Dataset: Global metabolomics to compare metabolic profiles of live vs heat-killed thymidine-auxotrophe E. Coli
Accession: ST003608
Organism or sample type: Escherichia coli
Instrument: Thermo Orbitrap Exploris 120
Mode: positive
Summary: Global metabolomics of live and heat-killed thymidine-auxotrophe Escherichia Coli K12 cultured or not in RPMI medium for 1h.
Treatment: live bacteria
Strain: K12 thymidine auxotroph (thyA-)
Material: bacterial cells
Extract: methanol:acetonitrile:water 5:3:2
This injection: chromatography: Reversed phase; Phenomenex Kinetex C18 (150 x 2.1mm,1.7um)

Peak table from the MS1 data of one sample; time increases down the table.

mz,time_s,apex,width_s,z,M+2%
407.898,37,6.7e4,1,-,-
245.954,37,6.4e4,1,-,-
470.697,37,6.2e4,1,-,-
260.862,37,6.1e4,2,-,-
416.733,37,6.1e4,2,-,-
358.774,37,5.8e4,2,-,-
416.780,37,5.6e4,2,-,-
488.668,37,5.5e4,1,-,-
305.975,37,4.9e4,1,-,-
259.938,37,4.8e4,2,-,-
340.709,37,4.7e4,2,-,-
251.980,37,4.6e4,1,-,-
332.798,37,4.4e4,2,-,-
344.845,37,4.3e4,2,-,-
449.882,37,4.0e4,1,-,-
281.920,37,3.9e4,1,-,-
334.795,37,3.6e4,2,-,-
428.712,37,3.5e4,1,-,-
358.821,37,1.4e5,2,-,-
290.001,37,1.2e5,2,-,-
431.942,37,6.5e4,2,-,-
469.898,37,5.5e4,1,-,-
453.924,37,5.4e4,2,-,-
400.806,37,5.3e4,2,-,-
290.813,37,4.1e4,2,-,-
348.761,37,3.8e4,2,-,-
409.960,37,3.7e4,2,-,-
324.059,37,9.2e5,2,1,-
156.042,37,4.1e5,2,-,-
346.041,37,4.1e5,2,1,-
257.147,37,2.6e5,1,-,-
368.023,37,1.6e5,2,-,-
284.889,37,1.4e5,3,-,-
342.847,37,1.3e5,3,-,-
336.840,37,1.0e5,4,-,-
140.068,37,9.8e4,4,-,-
113.000,37,9.1e4,2,-,-
262.103,37,8.5e4,2,-,-
362.015,37,8.4e4,1,-,-
157.061,37,6.7e4,3,-,-
383.997,37,5.5e4,2,-,-
360.819,37,5.2e4,2,-,-
374.795,37,5.0e4,2,-,-
487.982,37,4.9e4,1,-,-
292.114,37,4.7e4,1,-,-
418.777,37,4.2e4,2,-,-
425.982,37,4.1e4,1,-,-
322.863,37,4.0e4,2,-,-
466.000,37,3.5e4,2,-,-
262.907,38,5.1e5,3,-,-
158.922,38,4.1e5,3,-,-
278.881,38,3.0e5,3,-,-
312.049,38,1.5e5,1,-,-
398.840,38,8.9e4,2,-,-
404.848,38,6.7e4,2,-,-
420.822,38,5.6e4,2,-,-
328.023,38,5.6e4,1,-,-
294.855,38,5.3e4,4,-,-
306.048,38,4.6e4,1,-,-
292.800,38,4.0e4,3,-,-
338.837,38,3.9e4,2,-,-
260.870,38,3.3e4,2,-,-
290.067,38,4.6e5,1,-,-
250.074,38,2.3e5,1,-,-
161.092,38,2.1e5,1,-,-
277.077,38,1.6e5,1,-,-
261.058,38,1.3e5,2,-,-
382.866,38,1.2e5,2,-,-
300.863,38,1.2e5,3,-,-
306.041,38,1.1e5,1,-,-
766.039,38,9.6e4,1,-,-
410.026,38,5.4e4,1,-,-
283.040,38,3.9e4,2,-,-
938.755,38,3.9e4,2,-,-
116.071,38,5.0e5,1,-,-
255.095,38,4.7e5,1,-,-
123.055,38,4.2e5,1,-,-
542.069,38,4.2e5,1,-,-
708.081,38,4.0e5,1,1,-
784.076,38,1.9e5,1,-,-
73.791,38,1.6e5,1,-,-
806.058,38,1.6e5,1,-,-
702.073,38,1.2e5,1,-,-
359.521,38,1.1e5,1,-,-
524.058,38,1.0e5,1,-,-
271.069,38,8.9e4,1,-,-
828.040,38,8.6e4,1,-,-
724.055,38,7.2e4,1,-,-
595.988,38,6.7e4,1,-,-
359.017,38,6.7e4,1,-,-
330.821,38,6.5e4,2,-,-
203.053,38,6.2e4,1,-,-
306.777,38,4.2e4,3,-,-
253.886,38,3.7e4,2,-,-
215.103,38,3.5e4,2,-,-
83.086,38,3.3e4,2,-,-
325.043,39,5.1e5,1,1,-
347.025,39,4.3e5,1,-,-
217.068,39,2.0e5,2,-,-
369.007,39,1.6e5,1,-,-
282.049,39,1.3e5,1,-,-
114.092,39,1.0e5,1,-,-
352.803,39,4.5e4,2,-,-
167.055,39,3.3e4,3,-,-
124.938,39,3.3e4,2,-,-
193.930,39,7.0e5,2,-,-
244.093,39,4.2e5,1,-,-
392.034,39,4.2e5,1,-,-
158.961,39,3.2e5,2,-,-
112.051,39,2.9e5,1,-,-
386.026,39,2.7e5,1,-,-
266.075,39,2.3e5,1,-,-
490.011,39,1.4e5,1,-,-
114.074,39,1.3e5,4,-,-
408.008,39,1.3e5,1,-,-
349.067,39,1.1e5,1,-,-
240.925,39,1.0e5,5,-,-
176.972,39,8.6e4,2,-,-
80.049,39,8.4e4,2,-,-
306.130,39,6.3e4,1,-,-
290.803,39,6.0e4,3,-,-
364.065,39,6.3e5,2,1,-
276.119,39,5.7e5,1,-,-
291.093,39,2.1e5,1,-,-
386.047,39,1.8e5,1,-,-
210.933,39,5.6e4,2,-,-
250.086,39,3.2e4,10,-,-
252.109,40,1.1e6,1,-,-
615.175,40,1.1e6,1,-,-
312.116,40,8.3e5,1,1,-
307.083,40,8.0e5,1,-,-
99.512,40,7.4e5,3,-,-
153.041,40,6.4e5,1,-,-
194.118,40,5.6e5,1,-,-
179.048,40,5.4e5,1,-,-
309.089,40,5.4e5,1,-,-
368.029,40,5.4e5,1,-,-
248.032,40,4.8e5,1,-,-
322.107,40,4.8e5,1,-,-
459.987,40,4.3e5,1,-,-
450.032,40,4.2e5,1,-,-
130.086,40,3.9e5,1,-,-
304.187,40,3.5e5,1,-,-
190.012,40,3.5e5,1,-,-
203.139,40,3.5e5,1,-,-
284.099,40,3.1e5,1,-,-
113.035,40,3.0e5,1,-,-
174.039,40,3.0e5,1,-,-
166.072,40,2.8e5,1,-,-
397.987,40,2.4e5,1,-,-
362.010,40,2.4e5,1,-,-
210.112,40,2.4e5,1,-,-
273.052,40,2.3e5,1,-,-
77.023,40,2.1e5,1,-,-
328.090,40,2.1e5,1,-,-
219.098,40,2.1e5,1,-,-
810.638,40,1.8e5,1,3,-
162.076,40,1.7e5,1,-,-
796.968,40,1.5e5,1,3,-
466.006,40,1.4e5,1,-,-
297.117,40,1.4e5,1,-,-
331.030,40,1.4e5,1,-,-
288.192,40,1.3e5,1,-,-
614.187,40,1.2e5,1,-,-
334.099,40,1.2e5,1,-,-
235.119,40,1.1e5,1,-,-
309.048,40,9.9e4,1,-,-
118.123,40,8.6e4,1,-,-
399.984,40,7.2e4,1,-,-
189.123,40,6.1e4,1,-,-
237.221,40,4.9e4,26,-,-
204.089,40,4.6e4,6,-,-
175.002,40,5.9e5,1,-,-
165.055,40,2.2e5,1,-,-
481.970,40,1.8e5,1,-,-
110.522,40,1.5e5,1,-,-
283.263,40,1.5e5,69,1,-
238.928,40,1.4e5,2,-,-
116.144,40,1.1e5,1,-,-
72.081,40,1.0e5,1,-,-
178.123,40,8.3e4,1,-,-
241.216,40,7.5e4,3,-,-
88.112,40,6.9e4,1,-,-
503.951,40,6.8e4,1,-,-
419.969,40,6.7e4,1,-,-
150.058,40,6.3e4,2,-,-
122.097,40,6.1e4,1,-,-
158.154,40,6.1e4,3,-,-
569.991,40,5.4e4,1,-,-
115.076,40,5.4e4,6,-,-
204.028,40,5.4e4,1,-,-
187.126,40,4.6e4,3,-,-
141.091,40,4.5e4,3,-,-
159.042,40,4.3e4,3,-,-
441.951,40,4.2e4,2,-,-
281.248,40,4.2e4,31,-,-
182.985,40,9.1e5,2,-,-
153.139,40,2.1e5,2,-,-
74.096,40,2.0e5,2,-,-
150.128,40,1.4e5,3,-,-
69.045,40,8.9e4,2,-,-
76.039,40,8.3e4,2,-,-
74.060,40,7.8e4,2,-,-
140.011,40,6.4e4,4,-,-
227.201,40,5.4e4,55,-,-
217.104,40,5.3e4,2,-,-
299.258,40,4.7e4,3,-,-
268.821,40,1.0e5,2,-,-
330.821,40,6.6e4,2,-,-
88.076,40,4.9e4,9,-,-
284.889,40,4.8e4,1,-,-
253.886,40,4.7e4,2,-,-
138.907,40,3.2e4,1,-,-
292.800,40,3.2e4,1,-,-
251.889,41,1.5e5,3,-,-
313.889,41,6.8e4,5,-,-
290.803,41,3.8e4,1,-,-
352.803,41,3.7e4,2,-,-
398.840,41,3.7e4,2,-,-
173.078,41,4.4e4,3,-,-
193.930,41,8.0e5,2,-,-
99.512,41,7.9e5,1,-,-
272.862,42,9.3e4,4,-,-
392.821,42,5.3e4,3,-,-
170.961,42,1.1e5,5,-,-
213.983,42,6.3e4,5,-,-
237.956,42,4.6e4,3,-,-
99.512,42,8.5e5,1,-,-
100.510,42,3.2e5,4,-,-
270.933,42,4.8e4,6,-,-
225.956,42,4.0e4,6,-,-
227.911,42,3.8e4,3,-,-
203.975,42,3.7e4,5,-,-
251.972,42,3.3e4,6,-,-
175.954,42,3.2e4,4,-,-
229.907,42,5.6e5,5,-,-
119.536,42,2.6e5,4,-,-
236.957,42,2.1e5,7,-,-
231.904,42,1.8e5,5,-,-
370.839,42,8.6e4,4,-,-
275.935,42,6.2e4,4,-,-
176.952,42,5.0e4,6,-,-
228.899,42,4.3e4,6,-,-
207.986,42,3.7e4,9,-,-
253.216,42,3.5e4,15,-,-
182.985,43,1.1e6,1,-,-
172.977,43,1.0e6,4,-,-
291.907,43,5.9e5,4,-,-
131.930,43,3.7e5,5,-,-
149.940,43,2.7e5,5,-,-
252.944,43,1.1e5,10,-,-
190.967,43,6.0e4,6,-,-
275.960,43,5.5e4,6,-,-
133.105,43,5.2e4,4,-,-
173.957,43,4.8e4,6,-,-
293.907,43,4.8e4,6,-,-
250.880,43,4.7e4,3,-,-
202.078,43,1.0e6,13,-,-
125.986,43,1.7e5,4,-,-
348.857,43,1.3e5,4,-,-
133.927,43,1.1e5,5,-,-
182.104,43,8.8e4,3,-,-
213.941,43,6.4e4,2,-,-
268.891,43,5.3e4,5,-,-
234.957,43,9.1e5,7,-,-
195.968,43,1.2e5,8,-,-
177.958,43,9.1e4,5,-,-
360.829,43,8.8e4,4,-,-
332.934,43,5.8e4,4,-,-
620.100,43,5.2e4,7,-,-
362.826,43,4.9e4,4,-,-
289.912,43,4.3e4,5,-,-
381.803,43,4.3e4,3,-,-
101.011,43,4.1e4,6,-,-
137.046,43,1.1e6,4,1,-
132.102,43,8.2e5,5,-,-
211.941,43,6.0e5,7,-,-
112.018,43,3.6e5,4,-,-
459.987,43,2.7e5,4,1,-
90.507,43,2.4e5,4,-,-
224.948,43,2.0e5,7,-,-
69.045,43,7.2e4,5,-,-
143.997,43,6.7e4,6,-,-
232.961,43,6.1e4,6,-,-
210.009,43,5.8e4,9,-,-
557.964,43,5.8e4,2,-,-
103.019,43,4.9e4,6,-,-
422.830,43,4.6e4,4,-,-
124.039,43,4.6e4,4,-,-
220.954,43,4.0e4,6,-,-
187.000,43,4.0e4,11,-,-
404.026,43,3.5e4,11,-,-
611.884,43,3.4e4,3,-,-
126.987,44,1.9e5,8,-,-
117.982,44,1.2e5,5,-,-
239.935,44,9.7e4,8,-,-
138.495,44,8.4e4,8,-,-
191.935,44,8.2e4,6,-,-
238.952,44,8.1e4,5,-,-
181.996,44,7.7e4,4,-,-
448.291,44,6.1e4,5,-,-
86.097,44,5.9e4,5,-,-
119.001,44,5.1e4,6,-,-
173.523,44,3.6e4,1,-,-
308.858,44,3.4e4,4,-,-
141.114,44,6.9e5,46,-,-
131.974,44,4.1e5,3,-,-
170.096,44,1.0e5,66,-,-
285.917,44,3.6e4,10,-,-
218.984,44,1.2e5,8,-,-
151.035,44,8.1e4,65,-,-
443.803,44,4.9e4,4,-,-
203.007,44,4.9e4,7,-,-
210.933,44,4.4e4,8,-,-
253.987,44,4.1e4,7,-,-
744.083,44,3.9e4,9,-,-
159.013,44,3.1e4,6,-,-
77.999,44,4.8e5,4,-,-
127.979,44,2.7e5,6,-,-
105.520,44,2.6e5,8,-,-
182.029,44,2.1e5,8,-,-
169.006,44,9.9e4,7,-,-
229.975,44,5.8e4,4,-,-
130.008,44,5.8e4,45,-,-
209.945,44,5.7e4,5,-,-
235.960,44,5.6e4,15,-,-
112.024,44,5.0e4,5,-,-
98.016,44,4.3e4,5,-,-
134.039,44,4.2e4,6,-,-
109.522,44,3.9e4,14,-,-
154.990,45,1.0e6,4,-,-
100.510,45,6.0e5,3,-,-
190.988,45,2.3e5,12,-,-
125.986,45,2.0e5,62,-,-
173.985,45,6.3e4,6,-,-
142.967,45,5.9e4,14,-,-
214.988,45,4.0e4,7,-,-
106.520,45,3.9e4,7,-,-
119.029,45,3.5e4,5,-,-
175.090,45,3.4e4,12,-,-
113.071,45,3.2e4,5,-,-
103.561,45,3.2e4,6,-,-
159.969,45,8.8e5,5,-,-
68.993,45,2.4e5,3,-,-
98.014,45,7.3e4,2,-,-
108.023,45,3.8e4,8,-,-
109.515,45,3.5e4,17,-,-
99.531,45,2.6e5,61,-,-
168.983,45,1.5e5,8,-,-
145.990,45,1.4e5,6,-,-
112.520,45,4.3e4,8,-,-
101.012,45,4.1e4,4,-,-
97.515,46,8.2e5,19,-,-
81.521,46,6.2e5,6,-,-
131.974,46,4.3e5,3,-,-
111.522,46,1.4e5,32,-,-
155.974,46,8.7e4,62,-,-
143.997,46,7.4e4,4,-,-
143.959,46,6.0e4,4,-,-
186.009,46,4.6e4,9,-,-
185.983,46,4.6e4,12,-,-
120.037,46,3.4e4,7,-,-
154.990,46,1.0e6,6,-,-
100.510,46,6.6e5,47,-,-
178.991,46,1.0e5,18,-,-
140.996,46,7.5e4,11,-,-
108.518,46,7.5e4,15,-,-
173.980,46,7.0e4,11,-,-
184.986,46,3.4e5,4,-,-
68.993,46,2.9e5,1,-,-
210.060,46,5.4e4,10,-,-
269.248,46,3.5e4,20,-,-
182.081,46,3.0e5,5,-,-
100.011,46,2.0e5,65,-,-
165.055,46,5.6e4,4,-,-
290.912,46,3.5e4,7,-,-
186.993,47,1.9e5,10,-,-
284.099,47,5.7e4,2,-,-
96.515,47,5.3e4,3,-,-
82.537,47,5.4e5,5,-,-
112.018,47,5.2e5,4,-,-
77.999,47,5.0e5,7,-,-
170.488,47,8.4e4,6,-,-
162.993,47,3.6e4,9,-,-
146.961,47,5.3e4,23,-,-
109.023,47,2.5e5,24,-,-
372.545,47,1.6e5,14,-,-
170.982,47,1.0e5,11,-,-
181.996,47,7.6e4,3,2,-
171.138,48,4.2e4,25,-,-
339.860,48,3.5e4,7,-,-
90.507,48,3.3e5,2,-,-
91.505,48,1.3e5,15,-,-
168.013,48,1.0e5,7,-,-
608.089,48,4.6e4,12,-,-
373.047,49,4.2e4,8,-,-
111.985,49,3.2e4,7,-,-
128.951,49,1.9e5,18,-,-
158.961,49,3.8e5,4,-,-
98.016,49,4.9e4,10,-,-
